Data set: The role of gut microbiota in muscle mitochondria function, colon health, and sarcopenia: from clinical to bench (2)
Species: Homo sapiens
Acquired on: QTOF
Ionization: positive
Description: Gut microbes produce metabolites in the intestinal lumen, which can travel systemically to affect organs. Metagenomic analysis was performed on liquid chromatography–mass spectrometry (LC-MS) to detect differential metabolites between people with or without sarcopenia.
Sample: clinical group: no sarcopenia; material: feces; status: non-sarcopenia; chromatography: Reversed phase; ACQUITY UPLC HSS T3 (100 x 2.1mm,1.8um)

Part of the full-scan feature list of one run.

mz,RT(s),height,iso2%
249.1,103,3.1e2,-
294.2,103,2.7e2,-
163.1,103,2.6e2,-
196.1,104,9.4e2,-
239.1,104,8.2e2,-
215.1,104,5.0e2,-
241.1,104,4.0e2,-
74.1,104,3.9e2,-
298.1,104,3.1e2,-
95.1,104,8.2e2,-
143.1,104,7.6e2,-
298.2,104,7.0e2,-
212.1,104,5.4e2,-
216.1,104,5.0e2,-
130.1,104,4.9e2,-
185.1,104,3.7e2,-
275.1,104,3.4e2,-
319.2,105,6.3e2,-
227.1,105,4.4e2,-
318.2,105,3.1e2,-
209.1,105,1.4e3,-
254.1,105,4.0e2,-
250.1,106,1.7e3,-
71.0,106,7.4e2,-
170.1,106,6.2e2,-
88.1,106,4.9e2,-
69.0,106,5.5e2,-
279.1,106,4.0e2,-
329.2,106,3.9e2,-
217.0,106,3.5e2,-
195.1,107,1.1e3,-
271.1,107,3.7e2,-
160.1,107,1.8e3,-
279.2,107,9.5e2,-
249.1,107,4.2e2,-
328.2,107,3.3e2,-
141.0,108,6.4e2,-
149.1,108,1.4e3,-
79.1,108,1.1e3,-
204.0,108,1.0e3,-
93.1,108,8.8e2,-
339.0,108,8.4e2,-
228.1,108,4.9e2,-
280.0,108,4.6e2,-
248.1,108,3.8e2,-
369.1,108,3.5e2,-
286.1,108,3.5e2,-
91.1,109,1.0e3,-
210.1,109,5.9e2,-
295.1,109,4.6e2,-
222.1,110,4.6e2,-
272.9,110,2.7e2,-
284.1,110,3.9e2,-
282.1,110,3.8e2,-
258.2,110,3.0e2,-
243.1,111,6.8e2,-
69.1,111,3.5e2,-
207.1,111,2.4e2,-
162.1,111,8.3e2,-
197.1,111,4.5e2,-
250.1,112,1.7e3,-
261.1,112,1.1e3,-
309.2,112,9.5e2,-
160.1,112,6.5e2,-
341.1,112,4.3e2,-
357.2,112,4.0e2,-
316.2,112,3.4e2,-
154.1,112,3.2e2,-
74.1,112,2.8e2,-
132.1,112,1.3e3,-
205.1,112,7.3e2,-
265.1,112,6.6e2,-
194.1,112,5.5e2,-
263.1,112,4.8e2,-
306.1,112,4.1e2,-
117.1,112,3.9e2,-
280.1,112,3.5e2,-
241.1,112,3.4e2,-
307.1,112,2.7e2,-
256.1,113,1.8e3,-
223.1,113,1.3e3,-
182.1,113,8.2e2,-
71.0,113,7.2e2,-
163.1,113,6.8e2,-
238.1,113,4.8e2,-
139.1,113,4.7e2,-
349.1,113,4.1e2,-
91.0,113,4.0e2,-
197.1,113,3.9e2,-
270.1,113,3.7e2,-
283.1,113,3.5e2,-
261.1,113,1.2e3,-
210.1,113,7.2e2,-
205.1,113,6.4e2,-
116.0,113,3.7e2,-
81.0,113,3.7e2,-
304.2,113,3.6e2,-
183.1,113,3.3e2,-
137.0,113,3.0e2,-
339.2,113,2.8e2,-
231.1,114,1.3e3,-
154.0,114,1.1e3,-
409.2,114,9.8e2,-
281.1,114,1.8e3,-
244.1,114,1.2e3,-
227.1,114,8.9e2,-
229.1,114,7.3e2,-
216.1,114,4.7e2,-
400.2,114,3.4e2,-
190.0,114,2.9e2,-
327.2,114,2.5e2,-
328.1,114,2.5e2,-
160.1,115,1.7e3,-
243.1,115,1.1e3,-
249.1,115,8.0e2,-
265.1,115,7.2e2,-
141.0,115,6.7e2,-
382.2,115,6.6e2,-
210.2,115,6.4e2,-
278.1,115,6.3e2,-
111.0,115,5.4e2,-
330.2,115,5.3e2,-
234.2,115,4.6e2,-
266.1,115,4.4e2,-
168.1,115,3.9e2,-
331.2,115,3.6e2,-
363.1,115,3.5e2,-
83.0,115,1.1e3,-
293.1,115,9.6e2,-
308.2,115,6.3e2,-
126.1,115,4.1e2,-
191.0,115,4.1e2,-
130.1,115,4.1e2,-
312.2,115,3.8e2,-
427.3,115,3.7e2,-
81.1,115,3.5e2,-
221.1,115,3.4e2,-
337.1,115,3.3e2,-
269.2,115,2.5e2,-
290.2,116,6.7e2,-
94.0,116,3.6e2,-
151.1,116,6.3e2,-
267.2,116,4.4e2,-
252.1,116,3.7e2,-
273.0,116,3.4e2,-
237.1,117,1.0e3,-
163.1,117,8.9e2,-
284.1,117,6.1e2,-
69.5,117,4.3e2,-
297.1,117,4.2e2,-
261.1,117,3.8e2,-
308.2,117,3.6e2,-
780.3,117,2.8e2,-
134.1,117,2.4e2,-
198.0,117,1.2e3,-
180.1,117,7.6e2,-
84.1,117,7.1e2,-
235.1,117,5.7e2,-
322.1,117,4.9e2,-
200.0,117,4.6e2,-
114.1,117,2.9e2,-
122.1,118,1.8e3,-
101.0,118,1.5e3,-
165.1,118,9.3e2,-
269.2,118,7.1e2,-
188.0,118,4.1e2,-
247.1,118,3.9e2,-
226.1,118,3.3e2,-
321.1,118,3.2e2,-
199.1,118,1.6e3,-
113.0,118,7.0e2,-
313.1,118,7.0e2,-
214.1,118,5.7e2,-
274.2,118,5.0e2,-
390.7,118,4.9e2,-
221.1,118,4.1e2,-
352.1,118,3.8e2,-
296.2,118,3.0e2,-
95.1,119,7.6e2,-
184.1,119,3.6e2,-
164.1,119,3.1e2,-
260.2,119,7.2e2,-
209.1,119,4.8e2,-
304.2,119,4.4e2,-
228.1,119,3.7e2,-
260.1,120,8.8e2,-
236.1,120,6.1e2,-
332.1,120,5.9e2,-
227.6,120,4.8e2,-
98.1,120,3.7e2,-
312.2,120,8.1e2,-
240.1,120,7.9e2,-
284.2,120,7.9e2,-
341.1,120,4.2e2,-
480.2,120,3.8e2,-
190.0,120,3.2e2,-
226.1,120,3.0e2,-
78.0,120,3.0e2,-
448.2,121,1.6e3,-
211.1,121,1.0e3,-
118.1,121,7.1e2,-
285.2,121,6.2e2,-
141.0,121,5.3e2,-
197.1,121,3.6e2,-
241.2,121,2.6e2,-
101.1,121,1.5e3,-
142.1,121,7.3e2,-
331.1,121,5.1e2,-
254.2,121,3.9e2,-
261.1,122,6.3e2,-
207.1,122,5.9e2,-
177.0,122,5.8e2,-
212.0,122,5.6e2,-
215.0,122,5.4e2,-
125.0,122,5.2e2,-
87.0,122,3.3e2,-
245.2,122,2.9e2,-
393.2,122,9.4e2,-
277.2,122,8.8e2,-
130.1,122,4.4e2,-
262.1,122,3.2e2,-
246.0,123,8.2e2,-
243.1,123,5.7e2,-
125.0,123,3.9e2,-
326.1,123,3.8e2,-
153.0,123,2.7e2,-
281.1,123,1.3e3,-
185.2,123,1.3e3,-
258.1,123,7.7e2,-
128.1,123,5.7e2,-
168.1,123,5.2e2,-
104.1,123,5.0e2,-
154.0,123,3.5e2,-
237.2,123,3.3e2,-
202.1,124,8.0e2,-
317.2,124,6.5e2,-
141.0,124,6.3e2,-
209.1,124,4.2e2,-
277.1,124,4.0e2,-
184.1,124,3.8e2,-
269.2,124,1.6e3,-
259.1,124,9.1e2,-
228.1,124,7.1e2,-
222.1,124,6.9e2,-
229.2,124,6.5e2,-
222.1,124,6.3e2,-
295.1,124,5.7e2,-
299.2,124,5.5e2,-
391.2,124,3.2e2,-
224.1,124,2.7e2,-
354.2,125,1.4e3,-
293.2,125,9.1e2,-
128.1,125,5.9e2,-
144.1,125,4.7e2,-
248.2,125,4.0e2,-
400.2,125,3.8e2,-
197.1,125,3.1e2,-
186.1,125,8.9e2,-
382.1,125,5.9e2,-
359.3,125,5.5e2,-
178.0,125,4.3e2,-
137.0,125,4.2e2,-
251.1,125,3.9e2,-
179.1,125,2.9e2,-
457.1,126,1.0e3,-
71.0,126,7.7e2,-
159.1,126,6.2e2,-
253.1,126,5.2e2,-
252.2,126,3.8e2,-
249.1,126,3.6e2,-
339.2,126,2.6e2,-
113.1,126,2.4e2,-
230.1,126,1.8e3,-
204.1,126,1.6e3,-
319.1,126,1.3e3,-
229.2,126,1.2e3,-
302.2,126,4.1e2,-
393.2,126,3.4e2,-
340.1,126,3.3e2,-
135.1,126,3.2e2,-
321.1,126,2.8e2,-
213.1,127,1.8e3,-
409.1,127,8.8e2,-
122.1,127,6.7e2,-
234.1,127,6.2e2,-
452.2,127,5.7e2,-
209.1,127,5.5e2,-
345.2,127,4.3e2,-
216.1,127,2.7e2,-
254.1,127,9.2e2,-
282.2,127,6.5e2,-
325.2,127,5.1e2,-
197.1,127,3.4e2,-
127.0,128,6.6e2,-
226.1,128,5.5e2,-
136.1,128,3.7e2,-
85.0,128,3.7e2,-
363.2,128,3.5e2,-
311.1,128,1.1e3,-
140.1,128,6.3e2,-
239.1,128,5.7e2,-
125.0,128,3.9e2,-
294.1,128,3.7e2,-
81.1,128,3.7e2,-
225.1,128,3.3e2,-
293.1,128,3.2e2,-
334.2,129,1.1e3,-
271.1,129,7.1e2,-
306.1,129,4.3e2,-
181.1,129,3.7e2,-
81.0,129,3.7e2,-
94.0,129,3.3e2,-
256.1,129,3.3e2,-
139.1,129,2.9e2,-
247.1,129,2.8e2,-
268.1,129,1.8e3,-
170.1,129,1.2e3,-
287.1,129,5.5e2,-
107.0,129,4.5e2,-
259.2,129,3.8e2,-
211.1,129,3.7e2,-
127.1,129,3.7e2,-
280.1,129,3.3e2,-
251.1,129,3.0e2,-
387.3,130,5.4e2,-
123.0,130,4.4e2,-
294.1,130,4.0e2,-
101.0,130,3.3e2,-
183.1,130,3.3e2,-
218.1,130,2.9e2,-
173.2,130,1.3e3,-
84.1,130,8.1e2,-
245.2,130,7.6e2,-
132.1,130,5.4e2,-
191.0,130,4.1e2,-
375.2,130,3.4e2,-
138.0,130,3.3e2,-
277.2,130,3.2e2,-
72.1,131,1.6e3,-
253.2,131,1.4e3,-
224.1,131,1.1e3,-
223.1,131,9.5e2,-
260.1,131,9.2e2,-
331.2,131,4.2e2,-
181.1,131,3.0e2,-
142.1,131,5.5e2,-
289.1,131,3.5e2,-
260.1,131,3.4e2,-
91.0,131,3.4e2,-
116.1,132,6.3e2,-
83.1,132,5.4e2,-
184.1,132,4.4e2,-
304.2,132,4.3e2,-
111.0,133,1.5e3,-
178.1,133,1.3e3,-
293.2,133,8.0e2,-
68.1,133,6.1e2,-
281.1,133,5.8e2,-
218.1,133,4.6e2,-
284.2,133,3.9e2,-
275.1,133,3.2e2,-
295.2,133,1.0e3,-
83.1,133,8.9e2,-
143.0,133,7.0e2,-
260.1,133,6.0e2,-
81.1,133,3.9e2,-
194.0,133,3.4e2,-
133.0,133,3.4e2,-
254.2,134,1.6e3,-
409.1,134,7.7e2,-
288.2,134,7.1e2,-
195.1,134,4.1e2,-
322.2,134,3.9e2,-
143.0,134,3.7e2,-
272.9,134,3.4e2,-
310.2,134,3.4e2,-
225.1,134,1.2e3,-
276.1,134,5.4e2,-
165.1,134,4.5e2,-
191.0,134,4.3e2,-
188.1,135,7.0e2,-
302.1,135,5.9e2,-
222.1,135,5.5e2,-
332.2,135,3.7e2,-
245.1,135,3.1e2,-
229.2,135,1.6e3,-
299.1,135,9.5e2,-
185.1,135,7.8e2,-
321.1,135,3.8e2,-
282.1,136,1.6e3,-
202.1,136,8.4e2,-
230.0,136,8.3e2,-
302.2,136,3.6e2,-
259.2,136,1.0e3,-
246.0,136,6.1e2,-
281.1,136,3.9e2,-
219.1,136,2.9e2,-
395.3,137,9.3e2,-
235.1,137,8.5e2,-
225.1,137,1.4e3,-
